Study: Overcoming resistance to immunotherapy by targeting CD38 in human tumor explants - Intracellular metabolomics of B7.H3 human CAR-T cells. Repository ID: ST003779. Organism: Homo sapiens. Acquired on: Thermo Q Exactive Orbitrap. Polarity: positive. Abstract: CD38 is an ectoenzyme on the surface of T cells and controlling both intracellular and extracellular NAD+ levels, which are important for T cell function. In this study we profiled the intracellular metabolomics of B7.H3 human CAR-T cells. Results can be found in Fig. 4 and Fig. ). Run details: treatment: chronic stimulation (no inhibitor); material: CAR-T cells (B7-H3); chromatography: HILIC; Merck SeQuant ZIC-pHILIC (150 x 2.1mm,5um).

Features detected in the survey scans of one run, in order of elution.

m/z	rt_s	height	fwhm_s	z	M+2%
130.089	554	2.3e5	7	-	-
192.070	554	2.0e5	36	-	-
124.041	554	2.0e5	15	-	-
173.056	555	1.0e6	21	-	-
147.070	555	9.3e5	8	-	-
151.048	555	2.7e5	10	-	-
225.054	555	2.5e5	12	-	-
147.123	555	2.4e5	14	-	-
686.099	555	2.2e5	12	-	-
169.059	556	1.5e6	12	1	-
148.074	556	1.0e6	14	-	-
232.082	556	6.3e5	16	-	-
136.062	556	5.0e5	23	-	-
191.041	556	4.1e5	8	-	-
214.181	556	2.2e5	486	-	-
110.027	557	1.2e6	13	-	-
104.111	557	5.4e5	8	-	-
314.135	557	2.2e5	51	-	-
101.071	558	1.4e6	14	-	-
153.066	558	7.5e5	19	-	-
198.088	558	6.3e5	19	-	-
140.082	558	6.1e5	29	-	-
133.061	558	5.0e5	6	-	-
315.154	558	4.2e5	19	-	-
154.061	558	2.4e5	14	-	-
332.562	559	1.1e6	14	2	-
209.077	559	9.6e5	13	-	-
147.071	559	8.8e5	12	-	-
131.047	559	4.5e5	13	-	-
542.070	559	2.3e5	13	-	-
229.102	559	2.3e5	14	-	-
353.082	561	7.1e5	14	-	-
130.046	561	7.0e5	5	-	-
173.137	561	3.6e5	476	-	-
250.105	561	3.3e5	14	-	-
148.082	561	2.5e5	10	-	-
143.049	561	2.3e5	15	-	-
316.983	561	2.3e5	12	-	-
200.165	561	2.1e5	484	-	-
169.986	562	1.5e6	15	-	-
265.112	562	9.4e5	27	1	-
167.049	562	6.7e5	10	-	-
181.097	562	3.9e5	17	-	-
398.034	562	3.7e5	8	-	-
216.063	562	2.9e5	9	-	-
470.026	562	2.8e5	9	-	-
148.004	563	1.3e6	14	-	-
122.072	563	3.6e5	36	-	-
190.051	563	2.1e5	50	-	-
243.098	563	2.0e5	12	-	-
251.037	564	3.3e5	9	-	-
157.061	564	3.3e5	32	-	-
185.960	565	2.0e5	15	-	-
155.043	566	1.6e6	10	-	-
116.034	566	7.6e5	9	-	-
87.055	566	7.4e5	9	-	-
268.103	566	7.3e5	13	-	-
298.040	566	6.7e5	12	-	-
365.106	566	6.5e5	12	-	-
186.088	566	3.6e5	28	-	-
361.058	566	2.1e5	6	-	-
281.062	566	2.0e5	12	-	-
457.159	568	4.7e5	12	-	-
461.068	568	3.3e5	10	-	-
383.040	568	3.0e5	9	-	-
548.127	568	2.6e5	8	-	-
380.973	568	2.0e5	12	-	-
202.083	569	1.1e6	10	-	-
346.125	569	8.8e5	14	1	-
115.076	569	5.3e5	60	-	-
263.003	569	4.3e5	10	-	-
302.995	569	3.0e5	12	-	-
177.040	569	2.3e5	12	-	-
473.121	569	2.1e5	8	-	-
221.004	570	7.6e5	16	-	-
158.093	570	5.6e5	10	-	-
219.996	570	4.2e5	17	-	-
442.090	570	4.2e5	9	-	-
177.087	570	2.3e5	19	-	-
142.050	570	2.2e5	27	-	-
179.045	570	2.0e5	8	-	-
227.067	571	4.3e5	12	-	-
190.071	571	2.1e5	15	-	-
197.056	571	2.0e5	16	-	-
245.077	572	1.9e6	14	1	-
285.070	572	1.4e6	10	1	-
254.125	572	3.8e5	26	-	-
87.044	573	1.7e6	10	-	-
139.087	573	1.6e6	22	1	-
136.087	573	7.3e5	21	-	-
293.098	573	4.9e5	22	-	-
254.114	573	4.8e5	29	-	-
156.113	573	3.9e5	28	-	-
342.103	573	3.6e5	21	-	-
386.120	573	2.6e5	22	-	-
144.982	574	1.7e6	77	-	-
237.108	574	3.8e5	15	-	-
246.109	576	1.7e6	15	-	-
227.114	576	7.3e5	14	-	-
213.088	576	6.3e5	39	-	-
229.082	576	4.0e5	19	-	-
162.076	577	1.3e6	16	-	-
303.083	577	8.9e5	12	1	-
339.104	577	6.2e5	15	-	-
325.064	577	3.4e5	10	-	-
229.022	577	2.7e5	13	-	-
404.131	577	2.4e5	22	-	-
155.046	577	2.0e5	21	-	-
347.059	577	2.0e5	17	-	-
213.048	578	1.2e6	13	-	-
188.056	578	7.7e5	12	-	-
118.065	578	7.4e5	107	-	-
295.114	578	6.4e5	22	-	-
203.114	578	4.0e5	12	-	-
291.082	578	3.9e5	32	-	-
236.124	578	2.9e5	22	-	-
267.098	578	2.9e5	10	-	-
238.092	578	2.4e5	27	-	-
128.954	579	5.8e5	21	-	-
200.056	579	4.6e5	21	-	-
145.080	579	2.8e5	15	-	-
168.113	579	2.8e5	30	-	-
204.098	579	2.4e5	46	-	-
146.981	580	7.8e5	172	-	-
133.106	581	1.2e6	64	-	-
86.097	581	8.3e5	24	-	-
139.050	581	6.3e5	14	-	-
465.170	581	4.9e5	13	-	-
233.059	581	3.0e5	9	-	-
305.098	581	2.7e5	28	-	-
333.077	583	1.1e6	12	1	-
79.043	583	6.9e5	9	-	-
199.144	583	5.8e5	12	-	-
217.082	583	5.2e5	84	-	-
384.115	583	4.6e5	10	-	-
179.049	583	3.0e5	10	-	-
346.047	583	3.0e5	15	-	-
352.055	583	2.2e5	15	-	-
76.039	584	7.3e5	9	-	-
150.076	584	4.6e5	12	-	-
92.047	585	3.0e5	8	-	-
298.097	585	2.2e5	12	-	-
315.154	586	1.2e6	13	-	-
198.053	586	4.0e5	10	-	-
118.061	586	2.8e5	12	-	-
252.108	586	2.6e5	9	-	-
238.045	587	9.3e5	10	-	-
242.077	587	5.3e5	10	-	-
131.118	587	3.4e5	21	-	-
364.124	587	3.2e5	40	-	-
260.027	587	2.9e5	10	-	-
90.092	587	2.9e5	48	-	-
257.149	587	2.3e5	24	-	-
211.072	587	2.0e5	19	-	-
184.063	588	4.8e5	13	-	-
343.190	590	3.4e5	38	-	-
198.038	590	2.8e5	12	-	-
170.043	590	2.0e5	9	-	-
171.077	591	1.8e6	14	1	-
192.025	591	1.5e6	12	-	-
226.038	591	4.5e5	14	-	-
135.061	591	4.2e5	9	-	-
361.060	591	2.8e5	7	-	-
85.029	591	2.7e5	10	-	-
214.007	591	2.5e5	14	-	-
131.047	591	2.3e5	9	-	-
317.083	591	2.2e5	7	-	-
351.044	591	2.1e5	22	-	-
153.071	592	1.3e6	13	-	-
107.066	592	1.1e6	9	-	-
89.055	592	1.1e6	12	-	-
329.062	592	9.9e5	19	1	-
125.000	592	7.6e5	13	-	-
340.028	592	7.4e5	14	-	-
156.042	592	5.2e5	12	-	-
177.091	592	4.0e5	13	-	-
263.050	592	2.8e5	13	-	-
235.081	592	2.3e5	33	-	-
284.033	592	2.2e5	13	-	-
815.330	592	2.1e5	6	-	-
257.077	593	1.2e6	38	-	-
232.093	593	8.3e5	15	-	-
185.071	593	5.8e5	9	-	-
131.034	593	4.3e5	13	-	-
219.098	593	3.5e5	17	-	-
130.045	593	3.0e5	12	-	-
213.094	593	2.3e5	44	-	-
159.077	594	1.8e6	13	1	-
212.103	595	8.4e5	48	-	-
227.103	597	7.0e5	30	-	-
142.098	597	6.4e5	20	-	-
113.071	597	3.8e5	19	-	-
244.129	597	3.8e5	20	-	-
153.994	597	2.2e5	128	-	-
212.084	597	2.0e5	12	-	-
337.136	598	4.7e5	10	-	-
220.082	598	4.3e5	17	-	-
560.080	598	2.9e5	12	-	-
154.045	598	2.6e5	481	-	-
504.181	599	7.8e5	10	1	-
